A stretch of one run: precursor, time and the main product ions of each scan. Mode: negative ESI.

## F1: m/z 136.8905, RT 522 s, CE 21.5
- 69.9289 2
- 93.0331 17
- 136.8906 100

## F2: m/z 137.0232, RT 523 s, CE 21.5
- 93.0332 100
- 137.0230 95

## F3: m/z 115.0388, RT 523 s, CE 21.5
- 68.9942 14
- 70.9802 7
- 97.9300 11
- 99.9243 100

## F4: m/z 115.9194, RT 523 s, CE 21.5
- 70.3462 3
- 99.9243 11
- 115.9194 100

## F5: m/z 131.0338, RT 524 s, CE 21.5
- 63.0672 4
- 72.9413 5
- 85.0644 19
- 87.0437 28
- 99.9243 30
- 113.9249 100
- 131.0336 17

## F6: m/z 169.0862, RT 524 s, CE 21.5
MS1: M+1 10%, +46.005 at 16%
- 71.0487 11
- 97.0645 9
- 105.1181 4
- 125.0594 7
- 125.0959 100
- 154.1698 3
- 169.0859 44

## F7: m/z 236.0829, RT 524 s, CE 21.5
- 87.9239 16
- 91.9301 23
- 103.9190 28
- 145.9300 20
- 154.1329 14
- 172.8747 11
- 174.0090 25
- 176.0243 82
- 178.0397 100
- 236.0828 27

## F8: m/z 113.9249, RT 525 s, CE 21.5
- 68.9943 43
- 69.9976 41
- 71.0647 5
- 97.9299 14
- 113.9249 100

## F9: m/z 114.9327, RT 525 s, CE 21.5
- 68.9942 16
- 97.9301 11
- 99.9244 77
- 114.9328 100

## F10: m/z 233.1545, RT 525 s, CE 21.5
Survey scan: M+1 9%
- 70.9603 2
- 70.9644 3
- 82.0569 1
- 95.8638 1
- 153.1981 1
- 159.0655 2
- 188.9427 2
- 233.1543 100

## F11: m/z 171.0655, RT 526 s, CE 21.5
- 71.1019 8
- 109.0649 11
- 111.0801 9
- 115.9193 15
- 127.0752 100
- 127.1119 12
- 167.9367 8
- 171.0654 46

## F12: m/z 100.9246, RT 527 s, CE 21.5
- 99.9243 34
- 100.8986 1
- 100.9246 39
- 100.9322 100
- 100.9622 1

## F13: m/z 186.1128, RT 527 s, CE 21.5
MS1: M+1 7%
- 71.0272 13
- 125.0959 75
- 127.8881 3
- 139.8881 4
- 141.9043 4
- 142.0951 2
- 142.8968 7
- 143.0706 3
- 158.8924 12
- 186.1127 100

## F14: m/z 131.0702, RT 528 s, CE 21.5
- 59.0123 8
- 85.0643 17
- 87.0439 33
- 98.9373 6
- 99.9244 45
- 113.9249 100
- 118.8490 5
- 131.0699 33

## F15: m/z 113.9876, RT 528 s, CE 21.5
- 68.9943 100
- 69.9976 94
- 97.9299 25
- 113.9876 22

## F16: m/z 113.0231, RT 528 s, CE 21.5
- 68.9943 100

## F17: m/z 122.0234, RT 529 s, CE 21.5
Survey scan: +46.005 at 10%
- 59.4073 5
- 61.6990 4
- 65.6818 4
- 70.6332 30
- 94.0283 31
- 122.0235 100

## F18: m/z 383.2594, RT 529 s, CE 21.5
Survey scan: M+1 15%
- 79.9387 3
- 99.9250 6
- 115.9197 4
- 116.9272 25
- 339.2022 5
- 383.2598 100

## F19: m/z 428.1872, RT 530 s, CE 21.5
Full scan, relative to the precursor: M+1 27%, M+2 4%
- 99.9244 64
- 100.9323 17
- 115.9194 32
- 144.9222 40
- 383.1896 100

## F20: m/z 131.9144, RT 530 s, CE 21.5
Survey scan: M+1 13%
- 70.0529 4
- 70.0573 4
- 99.9242 7
- 100.9323 5
- 115.9194 100

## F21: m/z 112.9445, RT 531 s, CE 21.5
- 68.9943 100

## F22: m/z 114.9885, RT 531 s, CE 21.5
- 68.9943 16
- 70.9975 7
- 97.9300 11
- 99.9244 100

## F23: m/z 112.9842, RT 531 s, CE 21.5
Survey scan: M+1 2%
- 68.9943 100
- 112.9842 10

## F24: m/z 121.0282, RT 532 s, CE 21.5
- 66.1447 2
- 70.8078 13
- 94.0282 5
- 121.0282 100

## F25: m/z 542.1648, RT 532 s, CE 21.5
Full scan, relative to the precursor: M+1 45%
- 69.0090 10
- 99.9243 96
- 199.8500 64
- 200.8581 100
- 200.8740 13
- 214.0031 11
- 219.8454 11
- 221.7950 13
- 383.1872 51

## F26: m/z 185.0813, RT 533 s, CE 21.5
- 99.9244 5
- 106.9242 4
- 123.0799 5
- 125.0957 12
- 139.8886 6
- 140.8988 64
- 141.0910 68
- 141.9036 7
- 156.8938 100
- 185.0809 44

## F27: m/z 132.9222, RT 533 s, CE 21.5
- 100.9322 9
- 115.9194 100
- 116.9195 4
- 132.9222 21

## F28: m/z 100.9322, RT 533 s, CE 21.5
- 99.9244 27
- 100.8980 1
- 100.9247 29
- 100.9322 100
- 100.9632 1

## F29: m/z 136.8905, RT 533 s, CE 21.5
- 80.0161 2
- 93.0332 12
- 136.8905 100

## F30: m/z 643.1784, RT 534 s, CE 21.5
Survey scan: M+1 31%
- 70.0013 41
- 72.0524 4
- 100.9322 18
- 115.9193 48
- 158.9744 100
- 192.0771 4
- 210.2627 4
- 261.2015 4
- 298.0063 4
- 327.7438 4

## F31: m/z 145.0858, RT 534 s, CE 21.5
- 99.9243 8
- 100.9322 72
- 101.0592 5
- 101.9325 8
- 115.9194 100
- 116.9196 12
- 116.9275 4

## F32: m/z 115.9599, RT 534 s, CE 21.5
- 99.9243 100
- 115.9564 5

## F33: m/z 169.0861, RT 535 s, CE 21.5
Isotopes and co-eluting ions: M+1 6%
- 67.9885 4
- 71.0485 11
- 125.0596 9
- 125.0959 100
- 132.1051 4
- 141.0917 4
- 169.0862 43

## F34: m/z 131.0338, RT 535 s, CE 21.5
- 85.0645 17
- 87.0436 32
- 98.9377 7
- 99.9243 45
- 113.0232 5
- 113.9249 100
- 131.0337 15

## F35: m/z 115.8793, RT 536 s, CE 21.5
- 99.9243 100
- 115.8764 5

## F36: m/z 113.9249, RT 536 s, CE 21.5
- 68.9943 42
- 69.9976 42
- 97.9299 11
- 113.9249 100

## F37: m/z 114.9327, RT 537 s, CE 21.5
- 68.9943 18
- 97.9300 9
- 99.9243 62
- 114.9328 100

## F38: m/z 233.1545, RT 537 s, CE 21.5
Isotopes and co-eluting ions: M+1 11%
- 70.0690 1
- 83.0487 1
- 88.0490 1
- 97.0644 1
- 105.9195 1
- 137.9643 1
- 140.8318 1
- 159.0653 1
- 188.9425 1
- 233.1542 100

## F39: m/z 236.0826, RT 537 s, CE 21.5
- 91.9298 17
- 103.9187 29
- 112.9839 10
- 145.9296 13
- 146.9383 11
- 174.0087 20
- 176.0244 59
- 178.0399 100
- 203.9010 12
- 236.0826 33

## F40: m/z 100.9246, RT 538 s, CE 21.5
- 99.9244 32
- 100.8994 1
- 100.9246 32
- 100.9321 100
- 100.9671 1

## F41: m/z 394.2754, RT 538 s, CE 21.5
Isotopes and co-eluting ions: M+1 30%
- 70.9948 5
- 70.9990 3
- 116.8651 1
- 394.2751 100

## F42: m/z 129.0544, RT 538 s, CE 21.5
- 84.9368 20
- 85.0281 100
- 99.9243 91
- 101.0230 28
- 129.0544 33

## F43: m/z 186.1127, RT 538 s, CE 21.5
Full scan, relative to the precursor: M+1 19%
- 71.0290 11
- 125.0959 73
- 139.8885 4
- 141.9036 6
- 142.0946 4
- 142.8972 20
- 158.8921 34
- 186.1128 100

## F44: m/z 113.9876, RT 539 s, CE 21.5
- 68.9943 100
- 69.9976 86
- 97.9299 36
- 113.9876 18

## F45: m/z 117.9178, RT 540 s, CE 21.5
- 99.9243 100
- 100.9245 16
- 101.9227 5
- 117.9178 47

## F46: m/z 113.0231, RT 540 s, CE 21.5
- 68.9521 6
- 68.9942 100

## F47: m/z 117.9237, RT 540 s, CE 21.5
- 99.9244 52
- 100.9245 9
- 101.9228 3
- 117.9273 100

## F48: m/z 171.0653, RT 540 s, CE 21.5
- 85.9302 6
- 88.0788 6
- 109.0642 11
- 127.0751 100
- 127.1110 11
- 171.0656 41

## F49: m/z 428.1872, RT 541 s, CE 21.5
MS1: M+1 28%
- 53.0038 7
- 99.9244 53
- 100.9320 10
- 115.9192 27
- 144.9223 26
- 274.7453 7
- 301.0493 7
- 340.8257 6
- 383.1890 100

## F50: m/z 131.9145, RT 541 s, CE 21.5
- 99.9242 8
- 100.9320 7
- 115.9193 100

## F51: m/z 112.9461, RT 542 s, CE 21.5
- 68.9942 100

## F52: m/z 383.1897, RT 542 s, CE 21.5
- 170.1488 6
- 371.1497 5
- 383.1895 100

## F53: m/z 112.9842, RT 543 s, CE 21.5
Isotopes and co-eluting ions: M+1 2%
- 68.9942 100
- 112.9842 9

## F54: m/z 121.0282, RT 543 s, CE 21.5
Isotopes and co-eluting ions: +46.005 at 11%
- 53.0136 2
- 81.0960 2
- 94.0283 5
- 121.0282 100

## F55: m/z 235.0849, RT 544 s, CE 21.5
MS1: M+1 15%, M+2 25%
- 62.8929 28
- 63.9978 26
- 90.9321 60
- 106.9265 36
- 128.9840 58
- 129.1281 26
- 145.0157 100
- 146.9586 49
- 152.9755 27
- 173.0118 31

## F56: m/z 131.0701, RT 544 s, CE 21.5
- 85.0643 17
- 87.0438 56
- 99.9245 47
- 113.0232 11
- 113.9250 100
- 131.0701 45

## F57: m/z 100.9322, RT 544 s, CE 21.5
- 99.9243 37
- 100.9017 1
- 100.9246 35
- 100.9321 100
- 100.9587 1
- 100.9658 1
- 101.0227 1

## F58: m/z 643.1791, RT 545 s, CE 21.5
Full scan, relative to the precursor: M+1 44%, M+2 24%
- 100.9324 24
- 115.9195 41
- 158.9745 100
- 200.1431 4
- 200.8492 4
- 211.1416 4
- 554.5922 4
- 636.7169 4

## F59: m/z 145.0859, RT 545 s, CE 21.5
- 83.0486 4
- 99.9243 7
- 100.9322 59
- 101.0592 3
- 101.9324 5
- 115.9194 100
- 116.9192 12
- 116.9271 5
- 145.0856 5

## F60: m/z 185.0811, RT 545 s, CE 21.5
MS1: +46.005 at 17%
- 116.9274 7
- 123.0799 15
- 125.0959 22
- 140.8988 48
- 141.0908 100
- 141.9041 9
- 156.8937 70
- 167.0696 8
- 185.0812 60

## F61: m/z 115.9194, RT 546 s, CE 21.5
- 99.9243 11
- 115.9194 100

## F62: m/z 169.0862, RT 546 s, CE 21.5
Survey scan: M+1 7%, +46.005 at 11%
- 71.0486 4
- 97.0646 5
- 123.8882 3
- 125.0596 8
- 125.0959 100
- 148.0237 3
- 169.0859 39

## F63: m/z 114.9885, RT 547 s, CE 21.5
- 68.9942 21
- 97.9300 12
- 99.9243 100

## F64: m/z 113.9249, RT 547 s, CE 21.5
- 68.9943 51
- 69.9976 49
- 97.9299 14
- 113.9249 100

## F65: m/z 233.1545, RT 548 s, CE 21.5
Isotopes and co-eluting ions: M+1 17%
- 53.0210 1
- 69.9863 6
- 71.9072 1
- 83.0488 1
- 145.9214 1
- 158.9439 1
- 159.0654 1
- 188.9418 1
- 233.1542 100

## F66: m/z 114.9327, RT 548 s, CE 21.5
- 68.9943 19
- 97.9299 9
- 99.9244 68
- 114.9328 100

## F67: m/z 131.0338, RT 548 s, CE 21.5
- 69.1019 7
- 85.0645 27
- 87.0438 55
- 99.9245 34
- 113.9248 100
- 131.0337 33

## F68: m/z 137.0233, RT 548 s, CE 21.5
- 93.0332 82
- 137.0232 100

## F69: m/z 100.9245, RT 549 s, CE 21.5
- 57.0329 1
- 100.9246 100

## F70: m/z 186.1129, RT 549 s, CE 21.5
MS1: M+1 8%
- 96.9264 3
- 125.0959 66
- 139.8884 3
- 141.9042 4
- 142.8972 8
- 158.8921 10
- 186.1127 100

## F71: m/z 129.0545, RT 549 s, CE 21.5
- 53.0208 20
- 53.9705 20
- 70.9613 38
- 70.9655 84
- 85.0279 100
- 99.9243 52
- 129.0542 37

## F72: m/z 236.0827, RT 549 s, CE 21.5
- 91.9299 33
- 103.9190 36
- 145.9287 14
- 174.0091 40
- 176.0243 95
- 178.0396 100
- 193.0276 14
- 201.8812 12
- 218.1228 18
- 236.0845 19

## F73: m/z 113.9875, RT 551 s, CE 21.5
- 59.0488 3
- 68.9493 34
- 68.9536 37
- 68.9942 100
- 69.9976 92
- 97.9299 21
- 113.9874 20

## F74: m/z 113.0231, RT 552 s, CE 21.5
- 68.9942 100

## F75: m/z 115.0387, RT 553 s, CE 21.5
- 68.9943 19
- 97.9299 11
- 99.9243 100

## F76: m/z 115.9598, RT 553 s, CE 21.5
- 70.9951 7
- 99.9243 100

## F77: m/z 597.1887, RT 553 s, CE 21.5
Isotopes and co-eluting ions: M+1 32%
- 100.9321 20
- 112.9839 15
- 115.9193 51
- 130.0760 10
- 158.9747 100
- 163.9980 11
- 173.0496 10
- 189.0205 11

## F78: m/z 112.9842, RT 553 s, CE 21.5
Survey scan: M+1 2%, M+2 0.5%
- 68.9942 100
- 112.9842 11

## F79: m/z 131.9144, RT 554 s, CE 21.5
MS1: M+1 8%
- 69.0540 21
- 99.9244 8
- 100.9323 8
- 115.9193 100

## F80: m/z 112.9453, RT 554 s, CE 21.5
- 68.9942 100

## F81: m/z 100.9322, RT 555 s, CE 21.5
- 99.9243 32
- 100.8968 1
- 100.9025 1
- 100.9246 34
- 100.9321 100
- 100.9650 1
- 101.0228 1

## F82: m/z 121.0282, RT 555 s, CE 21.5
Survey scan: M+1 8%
- 94.0283 6
- 121.0282 100

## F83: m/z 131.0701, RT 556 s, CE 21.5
- 60.9705 4
- 70.9943 7
- 70.9983 14
- 85.0643 13
- 87.0436 31
- 89.9084 5
- 99.9243 45
- 113.0229 9
- 113.9248 100
- 131.0700 30

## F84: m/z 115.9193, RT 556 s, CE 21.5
- 99.9243 10
- 115.9193 100

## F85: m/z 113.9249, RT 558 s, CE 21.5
- 68.9943 49
- 69.9976 41
- 71.0630 6
- 97.9299 12
- 113.9249 100

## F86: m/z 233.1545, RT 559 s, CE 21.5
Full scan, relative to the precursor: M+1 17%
- 64.9188 1
- 68.9795 20
- 83.0484 1
- 159.0654 1
- 188.9422 1
- 233.1542 100

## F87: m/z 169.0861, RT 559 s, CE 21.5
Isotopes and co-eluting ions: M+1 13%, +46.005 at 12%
- 60.8893 3
- 61.0467 4
- 71.0486 10
- 97.0645 7
- 123.0801 4
- 125.0595 12
- 125.0958 100
- 169.0862 46

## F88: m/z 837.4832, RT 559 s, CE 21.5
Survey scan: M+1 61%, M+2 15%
- 59.0618 2
- 93.0558 5
- 127.9659 2
- 315.0045 3
- 837.4825 100

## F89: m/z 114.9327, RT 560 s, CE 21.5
- 68.9942 18
- 97.9300 9
- 99.9243 66
- 114.9327 100

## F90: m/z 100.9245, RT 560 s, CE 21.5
- 99.9243 37
- 100.9021 1
- 100.9246 40
- 100.9321 100
- 100.9658 1
- 101.0230 1

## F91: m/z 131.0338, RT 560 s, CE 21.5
- 70.9623 31
- 70.9665 11
- 85.0645 22
- 87.0438 51
- 98.9379 9
- 99.9242 36
- 113.9249 100
- 131.0339 21

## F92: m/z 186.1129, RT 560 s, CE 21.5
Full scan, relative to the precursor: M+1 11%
- 61.9217 3
- 99.9249 3
- 125.0958 64
- 127.8875 4
- 141.9035 4
- 142.8972 12
- 143.0693 3
- 158.8919 21
- 186.1127 100

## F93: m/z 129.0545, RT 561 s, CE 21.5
- 85.0281 100
- 93.9979 28
- 99.9245 82
- 101.0231 33
- 107.0570 27
- 129.0543 54

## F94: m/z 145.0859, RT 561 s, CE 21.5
- 83.0486 4
- 99.9243 8
- 100.9322 39
- 101.0594 3
- 101.9323 5
- 115.9193 100
- 116.9195 11
- 116.9273 5

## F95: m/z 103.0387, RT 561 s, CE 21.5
- 57.0330 75
- 59.0486 10
- 68.9344 96
- 68.9388 100
- 93.1030 6
- 99.9241 11
- 100.9244 48
- 103.0387 23

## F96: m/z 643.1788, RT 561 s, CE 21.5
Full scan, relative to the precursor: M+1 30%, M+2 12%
- 67.0347 5
- 77.9853 6
- 78.9691 6
- 100.9322 24
- 112.0457 5
- 115.9195 40
- 158.9744 100
- 350.8188 6
- 430.4828 6

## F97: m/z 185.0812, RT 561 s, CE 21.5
- 123.0806 15
- 125.0961 24
- 127.8879 10
- 140.8986 67
- 141.0548 8
- 141.0911 91
- 141.9040 8
- 156.8939 100
- 167.0701 8
- 185.0813 73

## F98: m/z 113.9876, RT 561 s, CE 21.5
- 68.9942 100
- 69.9976 82
- 97.9299 21
- 113.9877 12

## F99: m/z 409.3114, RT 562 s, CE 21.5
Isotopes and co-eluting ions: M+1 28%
- 70.7802 2
- 152.9948 1
- 394.2861 1
- 409.3110 100

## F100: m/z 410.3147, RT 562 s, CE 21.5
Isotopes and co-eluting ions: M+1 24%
- 61.0172 1
- 90.9480 1
- 112.9847 1
- 118.9521 1
- 119.0422 1
- 217.9251 1
- 262.7646 1
- 410.3147 100

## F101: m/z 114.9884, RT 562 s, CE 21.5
- 68.9943 22
- 97.9297 10
- 99.9244 100

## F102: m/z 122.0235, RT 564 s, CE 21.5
- 65.9554 4
- 65.9995 4
- 68.0421 3
- 94.0285 30
- 122.0235 100

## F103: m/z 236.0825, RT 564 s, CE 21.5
- 91.9297 25
- 103.9186 35
- 107.9247 19
- 174.0087 22
- 174.2076 14
- 176.0246 85
- 178.0400 100
- 190.9262 16
- 204.9397 16

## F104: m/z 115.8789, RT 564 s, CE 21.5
- 97.9299 6
- 99.9243 100
- 115.8783 6

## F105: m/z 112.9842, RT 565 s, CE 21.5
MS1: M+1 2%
- 68.9942 100
- 112.9842 11

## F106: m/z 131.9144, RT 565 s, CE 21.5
- 99.9243 10
- 100.9321 6
- 115.9193 100

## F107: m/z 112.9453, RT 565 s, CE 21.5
- 68.9942 100

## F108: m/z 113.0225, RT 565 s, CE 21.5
- 68.9942 100

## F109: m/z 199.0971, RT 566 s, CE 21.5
- 96.9245 24
- 99.9243 20
- 110.9416 21
- 155.0701 17
- 155.1069 61
- 155.8925 15
- 156.8935 32
- 166.8903 28
- 182.8583 20
- 199.0968 100

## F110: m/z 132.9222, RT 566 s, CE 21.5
- 100.9321 9
- 115.9193 100
- 116.9193 4
- 132.9222 22

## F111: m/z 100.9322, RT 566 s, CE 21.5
- 99.9243 34
- 100.8956 1
- 100.9027 1
- 100.9246 38
- 100.9321 100
- 100.9657 1

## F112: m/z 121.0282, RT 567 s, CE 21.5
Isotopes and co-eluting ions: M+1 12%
- 87.0493 2
- 94.0283 9
- 121.0282 100

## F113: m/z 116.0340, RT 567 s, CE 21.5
- 99.9244 100
- 100.9248 5

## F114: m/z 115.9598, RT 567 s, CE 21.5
- 99.9243 100
- 115.9573 4

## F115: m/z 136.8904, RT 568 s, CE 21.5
- 68.9003 2
- 93.0331 13
- 136.8906 100

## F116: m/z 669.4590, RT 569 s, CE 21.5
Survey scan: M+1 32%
- 125.0957 6
- 173.0809 5
- 187.0960 4
- 215.1285 4
- 403.1976 8
- 431.2678 5
- 499.3626 9
- 513.3817 4
- 527.3954 9
- 669.4588 100

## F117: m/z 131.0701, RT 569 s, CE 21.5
- 69.0330 6
- 70.9964 35
- 85.0645 14
- 87.0436 45
- 98.9377 9
- 99.9244 51
- 113.0228 7
- 113.9249 100
- 131.0701 39

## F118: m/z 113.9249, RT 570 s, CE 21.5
- 68.9943 52
- 69.9976 50
- 71.0653 6
- 97.9297 11
- 113.9249 100

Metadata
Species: Solanum lycopersicum
Acquired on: Thermo Q Exactive Plus Orbitrap
Treatment: control (no waterlogging)
Material: roots
Strain: Moneymaker
Method: C30 reversed phase, negative mode
Extract: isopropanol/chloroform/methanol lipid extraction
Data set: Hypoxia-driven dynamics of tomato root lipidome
